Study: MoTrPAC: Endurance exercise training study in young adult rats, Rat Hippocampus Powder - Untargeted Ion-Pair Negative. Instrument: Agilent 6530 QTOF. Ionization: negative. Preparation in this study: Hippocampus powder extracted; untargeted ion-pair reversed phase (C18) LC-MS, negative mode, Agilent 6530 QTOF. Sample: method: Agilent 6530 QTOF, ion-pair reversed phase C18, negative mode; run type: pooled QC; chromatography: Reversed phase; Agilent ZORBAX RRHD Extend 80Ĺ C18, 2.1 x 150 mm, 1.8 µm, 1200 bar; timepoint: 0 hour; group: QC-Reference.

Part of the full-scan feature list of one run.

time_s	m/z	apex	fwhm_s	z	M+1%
872	1141.047	1.1e3	5	-	-
872	1006.037	1.1e3	13	-	-
872	1109.033	1.1e3	16	-	-
872	934.027	1.0e3	14	-	-
872	909.018	9.8e2	12	-	-
872	1013.031	6.9e2	13	-	-
872	884.022	6.4e2	15	-	-
872	595.995	6.2e2	7	-	-
873	886.041	2.2e3	6	-	-
873	1090.046	1.6e3	11	-	-
873	1164.047	1.5e3	19	1	72
873	1124.051	1.5e3	5	-	-
873	1074.038	1.3e3	19	-	-
873	992.028	1.3e3	9	-	-
873	1046.039	1.3e3	12	-	-
873	974.018	1.3e3	12	-	-
873	868.065	1.2e3	8	-	-
873	990.031	1.2e3	15	-	-
873	1042.043	1.2e3	16	-	-
873	1034.034	1.1e3	12	1	81
873	611.380	1.1e3	12	-	-
873	388.246	1.1e3	6	-	-
873	1056.196	8.9e2	9	-	-
873	932.029	8.2e2	8	-	-
873	952.020	8.2e2	12	-	-
873	1017.028	7.2e2	13	-	-
873	898.031	6.8e2	6	-	-
874	586.327	1.7e3	30	-	-
874	1176.037	1.7e3	25	-	-
874	1144.049	1.4e3	14	-	-
874	309.174	1.3e3	4	-	-
874	1088.048	1.3e3	12	-	-
874	1168.041	1.3e3	20	1	91
874	728.593	1.1e3	27	-	-
874	1092.044	1.1e3	14	-	-
874	1191.057	1.1e3	10	-	-
874	573.370	9.7e2	7	-	-
874	1009.025	9.4e2	14	-	-
874	1027.024	8.8e2	20	-	-
874	958.029	8.4e2	6	-	-
874	911.009	7.8e2	8	-	-
874	1079.022	7.6e2	17	-	-
874	554.006	7.5e2	7	-	-
874	888.026	6.6e2	8	-	-
875	1052.025	1.4e3	29	1	69
875	1160.049	1.3e3	13	-	-
875	956.012	9.8e2	9	-	-
875	1001.021	7.9e2	15	-	-
875	1007.026	7.3e2	12	-	-
875	989.000	6.4e2	6	-	-
875	578.375	6.4e2	5	-	-
876	1198.057	1.6e3	46	-	-
876	1094.031	1.4e3	12	-	-
876	1125.024	1.1e3	10	-	-
876	823.035	1.0e3	13	-	-
876	1105.032	9.2e2	13	-	-
876	972.031	8.9e2	7	-	-
876	964.015	8.9e2	12	-	-
876	1057.015	8.0e2	7	-	-
876	469.029	8.0e2	39	-	-
877	567.105	2.1e3	11	1	45
877	1156.191	1.3e3	9	1	56
877	754.522	1.2e3	8	1	60
877	1116.045	1.1e3	9	-	-
877	374.164	1.1e3	12	-	-
877	551.324	1.0e3	30	-	-
877	1073.017	9.5e2	17	-	-
877	1063.038	9.3e2	11	-	-
877	697.284	8.4e2	4	-	-
877	601.425	7.9e2	4	-	-
877	63.994	7.7e2	14	-	-
877	467.289	7.4e2	5	-	-
877	602.327	7.1e2	4	-	-
877	1032.265	7.1e2	14	-	-
878	810.600	2.4e3	38	-	-
878	1196.040	1.6e3	14	1	67
878	607.378	1.5e3	11	-	-
878	907.015	1.4e3	18	1	82
878	227.202	1.4e3	7	-	-
878	1144.035	1.2e3	14	-	-
878	554.454	1.2e3	5	-	-
878	1193.045	1.2e3	11	-	-
878	1180.046	1.0e3	10	-	-
878	1167.038	1.0e3	12	-	-
878	1030.016	9.2e2	10	-	-
878	1117.240	7.9e2	17	1	57
878	1099.027	7.5e2	16	-	-
878	969.020	6.5e2	15	-	-
878	630.300	6.0e2	5	-	-
879	824.556	2.3e3	5	1	59
879	900.057	2.3e3	6	1	35
879	505.346	2.0e3	8	1	32
879	478.151	1.4e3	11	-	-
879	1161.946	1.2e3	13	-	-
879	353.199	1.1e3	8	-	-
879	1158.026	1.1e3	11	-	-
879	1170.034	1.0e3	10	-	-
879	631.311	9.1e2	13	-	-
879	1047.024	8.7e2	14	-	-
879	132.923	7.3e2	28	-	-
